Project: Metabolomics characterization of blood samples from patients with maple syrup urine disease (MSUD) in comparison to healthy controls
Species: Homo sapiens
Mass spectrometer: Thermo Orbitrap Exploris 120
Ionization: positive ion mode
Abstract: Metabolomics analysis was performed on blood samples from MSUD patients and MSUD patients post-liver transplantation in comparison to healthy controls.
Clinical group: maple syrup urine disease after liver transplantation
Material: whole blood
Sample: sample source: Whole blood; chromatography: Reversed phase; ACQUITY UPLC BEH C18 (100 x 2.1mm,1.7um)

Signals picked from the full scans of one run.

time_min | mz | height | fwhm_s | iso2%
0.41 | 157.0150 | 6.2e5 | 2 | -
0.41 | 222.9787 | 6.2e5 | 2 | -
0.41 | 152.9686 | 4.6e5 | 3 | -
0.41 | 159.0138 | 4.6e5 | 3 | -
0.41 | 259.0149 | 4.2e5 | 2 | -
0.41 | 174.9914 | 3.9e5 | 3 | -
0.41 | 234.1812 | 3.8e5 | 2 | -
0.41 | 179.0036 | 3.7e5 | 2 | -
0.41 | 129.9793 | 3.4e5 | 2 | -
0.41 | 162.9914 | 3.4e5 | 3 | -
0.41 | 169.0458 | 3.1e5 | 2 | -
0.41 | 99.0337 | 3.0e5 | 3 | -
0.41 | 170.0298 | 2.9e5 | 3 | -
0.41 | 134.9582 | 2.6e5 | 3 | -
0.41 | 261.0121 | 1.8e5 | 2 | -
0.41 | 165.0356 | 1.8e5 | 3 | -
0.41 | 81.5073 | 1.8e5 | 1 | -
0.41 | 88.5250 | 1.7e5 | 2 | -
0.41 | 177.0070 | 1.6e5 | 2 | -
0.41 | 476.8665 | 1.6e5 | 2 | -
0.41 | 170.0410 | 1.6e5 | 1 | -
0.41 | 70.9796 | 1.4e5 | 3 | -
0.42 | 99.5314 | 1.4e6 | 2 | -
0.42 | 400.9389 | 7.2e5 | 2 | -
0.42 | 168.0505 | 6.7e5 | 2 | -
0.42 | 100.0246 | 4.4e5 | 2 | -
0.42 | 220.9434 | 4.0e5 | 2 | -
0.42 | 238.9541 | 3.6e5 | 2 | -
0.42 | 81.0144 | 3.3e5 | 1 | -
0.42 | 91.0277 | 3.2e5 | 2 | -
0.42 | 193.0020 | 3.1e5 | 2 | -
0.42 | 194.9812 | 3.0e5 | 3 | -
0.42 | 127.0242 | 2.8e5 | 3 | -
0.42 | 246.9786 | 2.6e5 | 3 | -
0.42 | 170.0662 | 2.4e5 | 2 | -
0.42 | 236.9211 | 2.2e5 | 2 | -
0.42 | 268.9480 | 2.2e5 | 3 | -
0.42 | 191.0400 | 2.1e5 | 3 | -
0.42 | 110.5418 | 1.9e5 | 1 | -
0.42 | 144.9808 | 1.8e5 | 2 | -
0.42 | 261.0307 | 1.8e5 | 2 | -
0.42 | 145.0172 | 1.7e5 | 2 | -
0.42 | 184.0280 | 1.7e5 | 3 | -
0.42 | 252.9716 | 1.7e5 | 2 | -
0.42 | 429.8480 | 1.6e5 | 2 | -
0.42 | 384.9258 | 1.5e5 | 2 | -
0.42 | 86.0258 | 1.3e5 | 2 | -
0.42 | 484.8915 | 1.3e5 | 1 | -
0.42 | 258.9724 | 1.3e5 | 2 | -
0.42 | 348.9415 | 1.5e6 | 2 | 35
0.42 | 346.9085 | 1.4e6 | 2 | 15
0.42 | 214.9176 | 1.4e6 | 3 | -
0.42 | 286.9585 | 1.3e6 | 2 | -
0.42 | 330.9310 | 1.2e6 | 2 | 30
0.42 | 198.9399 | 1.1e6 | 3 | 20
0.42 | 257.9771 | 1.0e6 | 3 | -
0.42 | 416.9164 | 8.7e5 | 2 | 41
0.42 | 147.0306 | 8.1e5 | 3 | -
0.42 | 442.8783 | 7.6e5 | 2 | 38
0.42 | 364.9191 | 6.7e5 | 2 | -
0.42 | 116.0708 | 6.4e5 | 3 | -
0.42 | 304.9691 | 6.2e5 | 3 | -
0.42 | 302.9360 | 5.5e5 | 3 | 30
0.42 | 398.9059 | 5.4e5 | 3 | 54
0.42 | 287.9591 | 5.4e5 | 2 | -
0.42 | 458.8560 | 5.3e5 | 2 | -
0.42 | 402.9360 | 5.3e5 | 2 | -
0.42 | 182.9622 | 4.9e5 | 2 | -
0.42 | 328.8979 | 4.3e5 | 2 | -
0.42 | 401.9396 | 4.3e5 | 2 | -
0.42 | 362.8863 | 3.8e5 | 2 | -
0.42 | 332.9641 | 3.7e5 | 3 | -
0.42 | 512.8865 | 3.2e5 | 2 | -
0.42 | 572.8362 | 2.7e5 | 1 | -
0.42 | 284.9255 | 2.6e5 | 3 | -
0.42 | 312.9205 | 2.5e5 | 2 | -
0.42 | 175.0451 | 2.4e5 | 3 | -
0.42 | 556.8589 | 2.4e5 | 2 | -
0.42 | 305.9699 | 2.4e5 | 2 | -
0.42 | 460.8888 | 2.2e5 | 2 | -
0.42 | 427.9018 | 2.1e5 | 2 | -
0.42 | 165.0608 | 2.1e5 | 2 | -
0.42 | 513.8873 | 1.8e5 | 2 | -
0.42 | 248.9765 | 1.8e5 | 2 | -
0.42 | 255.9441 | 1.7e5 | 2 | -
0.42 | 557.8604 | 1.7e5 | 2 | -
0.42 | 432.8938 | 1.4e5 | 2 | -
0.42 | 256.9819 | 1.3e5 | 2 | -
0.43 | 130.0864 | 4.0e5 | 2 | -
0.43 | 187.1917 | 3.1e5 | 4 | -
0.43 | 306.9666 | 2.8e5 | 2 | -
0.43 | 112.0871 | 2.6e5 | 5 | -
0.43 | 528.8640 | 2.4e5 | 2 | -
0.43 | 344.8754 | 2.2e5 | 2 | -
0.43 | 380.8966 | 1.9e5 | 2 | -
0.43 | 514.8841 | 1.9e5 | 2 | -
0.43 | 287.0574 | 1.7e5 | 1 | -
0.43 | 314.9535 | 1.4e5 | 2 | -
0.43 | 231.2179 | 1.3e5 | 2 | -
0.44 | 268.9605 | 7.6e5 | 2 | 22
0.44 | 350.8892 | 6.6e5 | 2 | -
0.44 | 334.9110 | 5.9e5 | 2 | 49
0.44 | 266.9276 | 5.7e5 | 2 | -
0.44 | 152.9471 | 5.7e5 | 2 | -
0.44 | 284.9340 | 4.8e5 | 2 | -
0.44 | 284.9382 | 4.8e5 | 1 | -
0.44 | 282.9010 | 4.6e5 | 2 | -
0.44 | 318.9374 | 3.8e5 | 2 | -
0.44 | 300.9116 | 3.2e5 | 1 | -
0.44 | 170.9577 | 2.5e5 | 2 | -
0.44 | 436.8738 | 2.3e5 | 1 | -
0.44 | 420.8985 | 2.2e5 | 1 | -
0.44 | 381.1674 | 2.2e5 | 5 | -
0.44 | 168.9211 | 2.1e5 | 2 | -
0.44 | 286.9317 | 2.0e5 | 1 | -
0.44 | 532.8573 | 2.0e5 | 1 | -
0.44 | 622.8357 | 1.9e5 | 1 | -
0.44 | 368.8605 | 1.8e5 | 1 | -
0.44 | 282.9053 | 1.8e5 | 1 | -
0.44 | 215.0877 | 1.8e5 | 1 | -
0.44 | 352.8830 | 1.5e5 | 1 | -
0.44 | 252.8824 | 1.2e6 | 2 | -
0.44 | 441.1886 | 1.1e6 | 5 | -
0.44 | 502.8354 | 9.9e5 | 2 | 41
0.44 | 434.8502 | 7.8e5 | 2 | -
0.44 | 518.8103 | 7.5e5 | 2 | 43
0.44 | 486.8610 | 6.9e5 | 2 | -
0.44 | 418.8748 | 6.4e5 | 2 | 34
0.44 | 366.8624 | 5.1e5 | 2 | -
0.44 | 586.7984 | 5.0e5 | 1 | -
0.44 | 570.8233 | 5.0e5 | 1 | -
0.44 | 654.7854 | 4.8e5 | 1 | -
0.44 | 534.7878 | 4.2e5 | 1 | -
0.44 | 425.2147 | 4.1e5 | 5 | -
0.44 | 450.8245 | 4.0e5 | 2 | -
0.44 | 154.9802 | 3.9e5 | 2 | -
0.44 | 402.8985 | 3.9e5 | 2 | -
0.44 | 554.8485 | 3.4e5 | 2 | -
0.44 | 470.8862 | 3.3e5 | 1 | -
0.44 | 488.8576 | 2.8e5 | 1 | -
0.44 | 706.7980 | 2.8e5 | 1 | -
0.44 | 136.9697 | 2.6e5 | 2 | -
0.44 | 790.7600 | 2.5e5 | 1 | -
0.44 | 656.7829 | 2.3e5 | 1 | -
0.44 | 386.9248 | 2.0e5 | 1 | -
0.44 | 382.8403 | 2.0e5 | 1 | -
0.44 | 588.7951 | 1.9e5 | 1 | -
0.44 | 550.7632 | 1.8e5 | 2 | -
0.44 | 436.8476 | 1.8e5 | 1 | -
0.44 | 672.7616 | 1.6e5 | 2 | -
0.44 | 340.9317 | 1.5e5 | 1 | -
0.44 | 148.1162 | 1.3e5 | 2 | -
0.44 | 768.7638 | 1.2e5 | 1 | -
0.44 | 220.9345 | 8.6e5 | 2 | -
0.44 | 204.9570 | 8.6e5 | 2 | -
0.44 | 338.8418 | 7.1e5 | 2 | -
0.44 | 356.9055 | 7.0e5 | 2 | -
0.44 | 508.8549 | 6.3e5 | 2 | -
0.44 | 272.9444 | 6.2e5 | 2 | -
0.44 | 424.8931 | 6.1e5 | 2 | -
0.44 | 220.9309 | 5.5e5 | 2 | -
0.44 | 638.8105 | 4.2e5 | 1 | -
0.44 | 602.7738 | 4.2e5 | 2 | -
0.44 | 324.8622 | 3.9e5 | 2 | -
0.44 | 722.7727 | 3.8e5 | 1 | -
0.44 | 670.7599 | 3.8e5 | 1 | -
0.44 | 738.7463 | 3.4e5 | 1 | -
0.44 | 806.7340 | 3.0e5 | 1 | -
0.44 | 594.8137 | 2.3e5 | 1 | -
0.44 | 572.8203 | 2.3e5 | 1 | -
0.44 | 492.8806 | 2.1e5 | 1 | -
0.44 | 686.7346 | 1.9e5 | 1 | -
0.44 | 769.7267 | 1.8e5 | 1 | -
0.44 | 740.7451 | 1.8e5 | 1 | -
0.44 | 874.7214 | 1.6e5 | 1 | -
0.45 | 540.8037 | 1.5e6 | 2 | 37
0.45 | 524.8292 | 1.3e6 | 2 | 30
0.45 | 556.7788 | 1.2e6 | 2 | -
0.45 | 608.7910 | 1.2e6 | 2 | 42
0.45 | 488.7920 | 1.2e6 | 2 | -
0.45 | 624.7657 | 1.2e6 | 2 | -
0.45 | 404.8299 | 1.1e6 | 2 | -
0.45 | 676.7783 | 9.3e5 | 2 | 39
0.45 | 692.7532 | 8.6e5 | 2 | 49
0.45 | 760.7404 | 8.2e5 | 1 | -
0.45 | 592.8165 | 7.1e5 | 2 | -
0.45 | 708.7274 | 6.5e5 | 1 | -
0.45 | 776.7149 | 5.9e5 | 2 | -
0.45 | 572.7538 | 5.6e5 | 2 | -
0.45 | 420.8051 | 5.2e5 | 2 | -
0.45 | 660.8043 | 4.9e5 | 1 | -
0.45 | 558.7760 | 4.7e5 | 1 | -
0.45 | 744.7657 | 4.6e5 | 1 | -
0.45 | 844.7020 | 4.1e5 | 1 | -
0.45 | 828.7275 | 3.9e5 | 1 | -
0.45 | 710.7256 | 3.8e5 | 2 | -
0.45 | 626.7637 | 3.7e5 | 2 | -
0.45 | 576.8426 | 3.2e5 | 1 | -
0.45 | 724.7022 | 3.1e5 | 1 | -
0.45 | 406.8256 | 3.1e5 | 2 | -
